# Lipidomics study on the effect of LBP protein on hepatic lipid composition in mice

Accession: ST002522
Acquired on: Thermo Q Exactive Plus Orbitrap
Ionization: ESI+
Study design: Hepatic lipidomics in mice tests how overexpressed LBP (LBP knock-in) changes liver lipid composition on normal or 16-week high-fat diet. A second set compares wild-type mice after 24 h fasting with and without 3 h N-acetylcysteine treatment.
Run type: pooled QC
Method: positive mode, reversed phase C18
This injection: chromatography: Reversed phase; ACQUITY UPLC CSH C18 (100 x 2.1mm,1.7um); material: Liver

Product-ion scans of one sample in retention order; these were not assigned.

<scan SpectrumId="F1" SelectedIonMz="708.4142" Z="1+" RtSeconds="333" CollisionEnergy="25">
<Mz>88.1124 184.0730 301.2134 495.2638 551.3256 607.3912 663.4537 700.5399</Mz>
<intensity>10000 349 383 1113 1630 1528 1115 204</intensity>
</scan>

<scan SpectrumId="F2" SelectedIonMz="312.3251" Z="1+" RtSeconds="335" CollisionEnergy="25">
<Mz>134.8679 144.9092 168.0659 173.0115 230.9285 312.3252</Mz>
<intensity>151 176 149 132 138 10000</intensity>
</scan>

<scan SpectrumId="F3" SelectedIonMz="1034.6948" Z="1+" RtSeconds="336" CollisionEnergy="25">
<Mz>259.1684 301.2206 415.1757 571.2554 621.2975 627.3167 761.1004 839.2078 875.3950 1034.6892</Mz>
<intensity>6577 5479 2952 3562 2247 3101 2463 2386 2167 10000</intensity>
</scan>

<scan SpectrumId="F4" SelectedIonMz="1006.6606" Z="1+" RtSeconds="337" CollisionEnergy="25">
<Mz>321.1321 377.1951 415.1750 471.2374 487.1952 543.2572 599.3196 635.2480 653.2595 691.3115</Mz>
<intensity>6426 7617 8584 5210 8799 5146 5923 10000 9980 4941</intensity>
</scan>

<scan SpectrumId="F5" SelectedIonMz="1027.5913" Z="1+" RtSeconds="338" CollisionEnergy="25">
<Mz>98.9271 184.0726 256.8842 378.7206 845.5066 1027.5875</Mz>
<intensity>150 323 167 149 167 10000</intensity>
</scan>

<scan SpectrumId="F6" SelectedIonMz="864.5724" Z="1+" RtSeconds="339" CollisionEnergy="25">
<Mz>86.0967 124.9996 184.0730 301.2303 613.4779 681.5042 737.4663 796.5451 805.4913 864.5659</Mz>
<intensity>804 243 10000 258 499 1545 388 533 1328 868</intensity>
</scan>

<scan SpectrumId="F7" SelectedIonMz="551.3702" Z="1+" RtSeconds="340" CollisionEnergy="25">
<Mz>201.1484 227.0317 241.0366 301.2183 351.2297 383.1418 407.2562 439.2014 495.2654 551.3701</Mz>
<intensity>378 547 207 307 623 311 305 1077 2212 10000</intensity>
</scan>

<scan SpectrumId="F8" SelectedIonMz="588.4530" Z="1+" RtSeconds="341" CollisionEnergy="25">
<Mz>102.1075 102.1279 301.2042 301.2403</Mz>
<intensity>102 10000 131 190</intensity>
</scan>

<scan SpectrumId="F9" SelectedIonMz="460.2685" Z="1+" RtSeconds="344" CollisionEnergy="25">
<Mz>119.0854 135.0799 144.9198 219.8001 241.1057 281.1371 301.2234 365.3180 415.2096 425.3256</Mz>
<intensity>10000 2291 500 383 433 757 1162 446 999 456</intensity>
</scan>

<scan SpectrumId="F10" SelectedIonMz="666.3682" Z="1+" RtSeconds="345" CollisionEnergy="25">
<Mz>184.0729 271.2048 335.1748 337.2720 433.1545 453.1218 509.1838 531.4039 565.2437 621.3100</Mz>
<intensity>616 710 699 699 699 566 1786 625 1340 10000</intensity>
</scan>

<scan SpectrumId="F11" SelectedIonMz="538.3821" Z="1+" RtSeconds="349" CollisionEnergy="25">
<Mz>104.1074 142.0261 155.0100 184.0734 227.9470 301.0589 366.3721 397.3671 520.3713 520.5117</Mz>
<intensity>1230 4241 494 1304 446 357 667 10000 482 381</intensity>
</scan>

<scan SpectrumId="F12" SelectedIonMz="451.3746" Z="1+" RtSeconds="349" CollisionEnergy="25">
<Mz>112.8397 185.1055 337.0229 451.3757</Mz>
<intensity>96 91 101 10000</intensity>
</scan>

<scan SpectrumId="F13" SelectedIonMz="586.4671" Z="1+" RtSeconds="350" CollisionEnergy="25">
<Mz>284.2939 568.4498 586.4665</Mz>
<intensity>3765 73 10000</intensity>
</scan>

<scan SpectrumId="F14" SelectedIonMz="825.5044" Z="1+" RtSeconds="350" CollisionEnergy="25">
<Mz>81.0704 91.0544 95.0859 119.0855 184.0729 185.0764 269.2255 361.2725 385.2725 807.5740</Mz>
<intensity>417 427 407 463 10000 1660 413 1580 2134 600</intensity>
</scan>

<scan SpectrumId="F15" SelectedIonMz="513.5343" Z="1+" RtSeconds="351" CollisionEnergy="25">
<Mz>256.2626 284.2939 513.5344</Mz>
<intensity>9678 10000 4309</intensity>
</scan>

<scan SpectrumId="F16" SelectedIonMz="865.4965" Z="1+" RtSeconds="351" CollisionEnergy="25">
<Mz>120.9660 184.0728 361.2718 383.2541 385.2726 407.2544 481.2313 505.2310 682.5068 806.5000</Mz>
<intensity>2737 6304 1823 3621 3098 5171 7939 10000 1965 1300</intensity>
</scan>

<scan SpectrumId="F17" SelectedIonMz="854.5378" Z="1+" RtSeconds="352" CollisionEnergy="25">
<Mz>86.0968 124.9997 184.0729 222.0883 282.1096 341.1224 354.1303 550.3488 795.4528 854.5483</Mz>
<intensity>674 224 10000 542 126 126 235 255 164 274</intensity>
</scan>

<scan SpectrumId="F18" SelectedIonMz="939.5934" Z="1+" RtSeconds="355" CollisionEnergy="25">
<Mz>234.8862 234.9161 661.4059 939.5917</Mz>
<intensity>119 52 161 10000</intensity>
</scan>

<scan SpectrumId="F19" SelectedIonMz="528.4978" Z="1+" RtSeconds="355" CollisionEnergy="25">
<Mz>132.1188 163.1114 244.2264 262.2368 272.2581 283.2632 311.2934 387.2849 466.4609 528.4973</Mz>
<intensity>100 103 2167 103 290 354 1893 232 279 10000</intensity>
</scan>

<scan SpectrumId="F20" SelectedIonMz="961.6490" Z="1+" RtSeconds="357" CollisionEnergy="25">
<Mz>104.1069 110.9445 184.0725 259.1690 260.1719 267.9274 301.2379 572.3246 863.4725</Mz>
<intensity>2037 1857 10000 4482 2820 1846 4951 1785 4900</intensity>
</scan>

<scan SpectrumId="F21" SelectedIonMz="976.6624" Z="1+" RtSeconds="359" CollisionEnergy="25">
<Mz>144.9152 168.0714 184.0729 301.2144</Mz>
<intensity>3778 4489 5428 10000</intensity>
</scan>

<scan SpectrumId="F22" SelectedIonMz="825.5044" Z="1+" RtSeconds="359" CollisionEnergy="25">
<Mz>86.0968 91.0544 95.0859 131.0854 184.0730 185.0763 269.2264 361.2727 385.2728 807.5739</Mz>
<intensity>403 299 353 302 10000 1270 410 1141 1190 395</intensity>
</scan>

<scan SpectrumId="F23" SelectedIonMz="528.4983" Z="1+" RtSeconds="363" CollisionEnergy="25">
<Mz>89.0601 132.1203 236.9642 244.2262 283.2623 311.2939 364.9341 387.2852 497.3104 528.4965</Mz>
<intensity>193 179 173 1816 827 1945 169 262 178 10000</intensity>
</scan>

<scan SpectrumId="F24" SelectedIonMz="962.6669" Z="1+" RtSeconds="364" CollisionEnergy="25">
<Mz>184.0735 226.9268 301.2267 415.1760 471.2380 527.2981 581.2370 864.4785 910.2916 962.6674</Mz>
<intensity>5103 1934 2969 3435 1986 3623 1802 2881 1425 10000</intensity>
</scan>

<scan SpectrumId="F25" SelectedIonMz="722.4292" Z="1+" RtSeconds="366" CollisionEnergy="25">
<Mz>93.1075 102.1280 168.0307 184.0730 470.9380 662.4586</Mz>
<intensity>195 10000 196 823 182 229</intensity>
</scan>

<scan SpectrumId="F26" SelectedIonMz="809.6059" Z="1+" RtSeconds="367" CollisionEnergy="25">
<Mz>126.0218 184.0731 185.0757 319.2394 337.2520 355.2613 462.2670 480.2763 626.4935 750.4694</Mz>
<intensity>7876 9629 1279 1465 3464 2441 5420 10000 980 969</intensity>
</scan>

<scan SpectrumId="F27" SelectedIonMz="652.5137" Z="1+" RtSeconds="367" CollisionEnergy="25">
<Mz>89.0599 93.0698 95.0492 102.1277 109.1009 123.1166 133.0847 165.1268 184.0725 589.4625</Mz>
<intensity>5039 3691 5181 10000 3974 7412 4512 4688 9358 3828</intensity>
</scan>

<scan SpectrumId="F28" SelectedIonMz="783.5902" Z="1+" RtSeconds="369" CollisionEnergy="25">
<Mz>126.0219 161.1325 184.0730 208.0635 319.2415 337.2516 355.2624 462.2668 480.2770 498.2874</Mz>
<intensity>7271 387 1105 399 872 2876 2317 5571 10000 573</intensity>
</scan>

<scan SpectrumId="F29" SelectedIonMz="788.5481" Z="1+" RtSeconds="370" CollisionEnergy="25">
<Mz>148.0035 184.0729 339.2885 395.2549 484.2481 502.2587 520.2697 647.5024 770.5292 788.5441</Mz>
<intensity>10000 5493 806 739 927 5405 2391 1318 372 801</intensity>
</scan>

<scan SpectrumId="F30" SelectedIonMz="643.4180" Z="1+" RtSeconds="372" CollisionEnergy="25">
<Mz>177.0505 193.0464 263.0880 403.2801 475.2990 503.2955 569.4120 597.4294 625.4077 643.4140</Mz>
<intensity>213 171 275 227 274 180 249 169 312 10000</intensity>
</scan>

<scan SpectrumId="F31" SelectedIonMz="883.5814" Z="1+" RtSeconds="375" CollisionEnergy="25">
<Mz>88.1125 184.0730 220.8844 220.9117 865.5690 883.5819</Mz>
<intensity>136 177 108 58 89 10000</intensity>
</scan>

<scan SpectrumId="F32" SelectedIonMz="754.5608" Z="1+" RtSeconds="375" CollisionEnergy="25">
<Mz>85.1014 101.1076 102.1279 119.0853 184.0729 185.0760 301.2154 313.2719</Mz>
<intensity>110 118 10000 174 1006 230 117 137</intensity>
</scan>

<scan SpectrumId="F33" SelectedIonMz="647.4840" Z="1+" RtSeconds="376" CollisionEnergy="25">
<Mz>109.1014 128.9651 161.8798 183.2095 313.2718 335.2190 391.2433 647.4870</Mz>
<intensity>172 136 161 179 216 1124 936 10000</intensity>
</scan>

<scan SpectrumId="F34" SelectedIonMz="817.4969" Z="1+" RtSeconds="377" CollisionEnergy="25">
<Mz>120.9660 184.0730 185.0758 195.0023 337.2726 359.2558 361.2728 383.2546 457.2315 481.2317</Mz>
<intensity>3577 5703 799 651 5469 1642 2235 4429 7778 10000</intensity>
</scan>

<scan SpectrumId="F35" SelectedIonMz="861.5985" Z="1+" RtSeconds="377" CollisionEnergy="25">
<Mz>126.0548 261.1258 335.2352 424.2835 442.2941 519.3234 654.5075 731.5378 802.4470 843.5902</Mz>
<intensity>1444 1030 763 781 3733 1770 2482 10000 1153 6426</intensity>
</scan>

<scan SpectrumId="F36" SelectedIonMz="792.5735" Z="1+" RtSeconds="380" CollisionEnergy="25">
<Mz>86.0966 124.9996 146.9815 184.0728 222.0882 377.2650 609.4492 733.4403 758.5623 774.5602</Mz>
<intensity>532 155 195 10000 155 234 667 923 247 152</intensity>
</scan>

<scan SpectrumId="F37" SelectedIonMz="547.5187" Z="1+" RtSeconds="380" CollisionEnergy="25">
<Mz>102.9618 104.1069 184.0724 202.9971 210.1613 210.1846 227.2110 488.2791 530.4921 547.5240</Mz>
<intensity>113 394 254 122 245 10000 3579 549 778 848</intensity>
</scan>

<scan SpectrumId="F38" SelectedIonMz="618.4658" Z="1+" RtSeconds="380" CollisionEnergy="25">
<Mz>102.1279 109.1011 226.9613 267.2310 281.1883 284.2576 334.2405 352.2505 397.3821 600.4661</Mz>
<intensity>10000 354 365 515 185 388 2324 537 302 2427</intensity>
</scan>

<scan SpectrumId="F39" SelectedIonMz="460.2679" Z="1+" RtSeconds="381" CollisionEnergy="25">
<Mz>91.0544 111.0442 119.0855 129.0546 135.0802 147.0647 187.0036 281.1373 301.2180 415.2104</Mz>
<intensity>222 181 10000 275 2429 242 138 632 470 712</intensity>
</scan>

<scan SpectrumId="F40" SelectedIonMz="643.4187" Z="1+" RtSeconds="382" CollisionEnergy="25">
<Mz>91.0540 93.0700 95.0853 144.8985 289.2141 301.2361 459.3038 475.3011 625.4118 643.4143</Mz>
<intensity>200 192 280 192 391 174 377 254 267 10000</intensity>
</scan>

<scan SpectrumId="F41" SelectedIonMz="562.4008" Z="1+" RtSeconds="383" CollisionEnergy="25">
<Mz>79.9690 83.8709 104.1071 168.9182 301.2351 307.1074 363.1706 419.2328 475.2957</Mz>
<intensity>600 628 984 523 1288 721 10000 9629 6572</intensity>
</scan>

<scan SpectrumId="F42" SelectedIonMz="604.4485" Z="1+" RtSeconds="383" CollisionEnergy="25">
<Mz>88.1124 214.2412 227.9428 301.2177 395.3304 414.0526 438.2236</Mz>
<intensity>10000 392 890 594 392 438 422</intensity>
</scan>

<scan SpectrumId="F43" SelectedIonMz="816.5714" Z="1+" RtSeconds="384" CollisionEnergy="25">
<Mz>81.0702 86.0967 95.0860 109.1014 184.0729 185.0765 337.2726 479.2111 480.2178 599.5008</Mz>
<intensity>270 179 316 195 4314 465 10000 205 217 208</intensity>
</scan>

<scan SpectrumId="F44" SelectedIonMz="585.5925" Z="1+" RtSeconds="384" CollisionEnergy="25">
<Mz>93.0704 100.9361 256.2627 278.1020 284.2575 284.2939 284.3313 312.3250 511.5649 567.4070</Mz>
<intensity>208 245 4109 221 442 10000 324 3862 204 214</intensity>
</scan>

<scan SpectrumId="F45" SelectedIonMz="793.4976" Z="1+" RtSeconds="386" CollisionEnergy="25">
<Mz>86.0966 120.9660 184.0729 185.0764 195.0025 337.2726 359.2547 439.2220 457.2314 793.4862</Mz>
<intensity>222 2404 4951 648 388 6333 1946 272 10000 737</intensity>
</scan>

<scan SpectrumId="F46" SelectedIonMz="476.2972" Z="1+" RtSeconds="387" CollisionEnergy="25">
<Mz>89.0597 91.0545 133.0853 135.0802 181.1005 198.1272 226.8175 301.2235 433.2284 476.2978</Mz>
<intensity>304 1544 322 5098 384 10000 273 216 284 2729</intensity>
</scan>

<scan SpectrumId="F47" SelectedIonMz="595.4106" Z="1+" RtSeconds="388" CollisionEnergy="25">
<Mz>148.8452 148.8600 184.0728 227.0925 299.0626 301.2238 355.0681 465.3471 577.4001 595.4104</Mz>
<intensity>121 53 60 62 133 57 69 178 161 10000</intensity>
</scan>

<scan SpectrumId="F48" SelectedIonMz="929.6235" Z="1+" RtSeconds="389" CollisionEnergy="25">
<Mz>283.0183 301.1179 301.2217 339.2885 343.1281 647.5005 669.4835 799.5569 911.6216 929.6219</Mz>
<intensity>462 66 55 216 284 63 166 75 85 10000</intensity>
</scan>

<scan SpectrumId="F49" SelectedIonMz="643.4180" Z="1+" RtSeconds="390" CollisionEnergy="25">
<Mz>149.0735 177.0512 191.1038 221.1134 279.9127 387.2882 469.3772 581.4272 625.4622 643.4120</Mz>
<intensity>170 350 183 218 170 243 646 281 328 10000</intensity>
</scan>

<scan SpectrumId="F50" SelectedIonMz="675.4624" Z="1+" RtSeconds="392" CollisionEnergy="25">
<Mz>88.1123 102.1278 183.0913 210.0786 211.0862 227.1533 253.1331 405.3246 423.3369 437.2325</Mz>
<intensity>267 323 3918 280 10000 875 3521 770 490 427</intensity>
</scan>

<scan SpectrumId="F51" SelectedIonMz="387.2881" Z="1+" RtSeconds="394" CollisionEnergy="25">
<Mz>79.0546 81.0704 91.0545 93.0701 95.0857 105.0701 107.0856 119.0852 133.1011 387.2875</Mz>
<intensity>3027 2822 2111 2421 2607 2695 1682 2219 1722 10000</intensity>
</scan>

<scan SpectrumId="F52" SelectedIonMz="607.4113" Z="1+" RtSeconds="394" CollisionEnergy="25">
<Mz>81.0700 151.8451 151.8598 301.2327 439.2013 477.3500 495.2649 551.3271 589.3983 607.4095</Mz>
<intensity>65 114 86 75 348 181 1102 593 161 10000</intensity>
</scan>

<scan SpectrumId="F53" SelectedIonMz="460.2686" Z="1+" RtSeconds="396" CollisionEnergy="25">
<Mz>84.0808 115.1062 119.0855 129.0535 135.0803 147.0651 281.1376 301.2217 313.2716 415.2101</Mz>
<intensity>250 193 10000 275 2272 378 433 706 249 823</intensity>
</scan>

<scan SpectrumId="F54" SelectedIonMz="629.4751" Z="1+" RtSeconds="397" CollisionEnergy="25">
<Mz>89.0597 133.0864 164.0469 221.1139 291.1927 293.2096 347.2161 447.3048 573.2737 611.4161</Mz>
<intensity>3541 4743 4059 5020 9936 5189 4338 10000 3917 5461</intensity>
</scan>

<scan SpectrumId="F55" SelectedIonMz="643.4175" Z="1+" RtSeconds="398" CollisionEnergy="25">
<Mz>95.0852 177.0514 205.0822 221.1150 301.2128 301.2493 445.2866 475.2991 597.4404 643.4119</Mz>
<intensity>180 250 177 188 297 237 195 284 265 10000</intensity>
</scan>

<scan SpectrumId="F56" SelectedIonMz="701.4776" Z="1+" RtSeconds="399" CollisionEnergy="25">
<Mz>183.0912 210.0784 211.0860 227.1538 253.1328 365.2059 431.3411 437.2335 449.3503 701.4751</Mz>
<intensity>4382 330 10000 864 3623 231 749 447 372 1631</intensity>
</scan>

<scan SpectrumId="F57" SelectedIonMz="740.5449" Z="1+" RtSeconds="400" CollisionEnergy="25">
<Mz>88.1124 119.0854 184.0728</Mz>
<intensity>10000 309 160</intensity>
</scan>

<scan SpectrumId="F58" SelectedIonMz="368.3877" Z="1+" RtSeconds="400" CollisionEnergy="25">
<Mz>92.0938 92.0994 200.2005 271.2570 301.2414 349.1970 368.3869</Mz>
<intensity>125 95 156 64 142 70 10000</intensity>
</scan>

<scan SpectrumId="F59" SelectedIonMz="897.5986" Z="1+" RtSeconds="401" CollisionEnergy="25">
<Mz>81.0701 102.1280 184.0728 599.5014 600.5072 767.5298 879.5923 897.5958</Mz>
<intensity>60 73 132 78 112 58 72 10000</intensity>
</scan>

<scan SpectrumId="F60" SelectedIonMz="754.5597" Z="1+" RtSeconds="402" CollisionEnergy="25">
<Mz>102.1278 119.0854 184.0728</Mz>
<intensity>10000 339 151</intensity>
</scan>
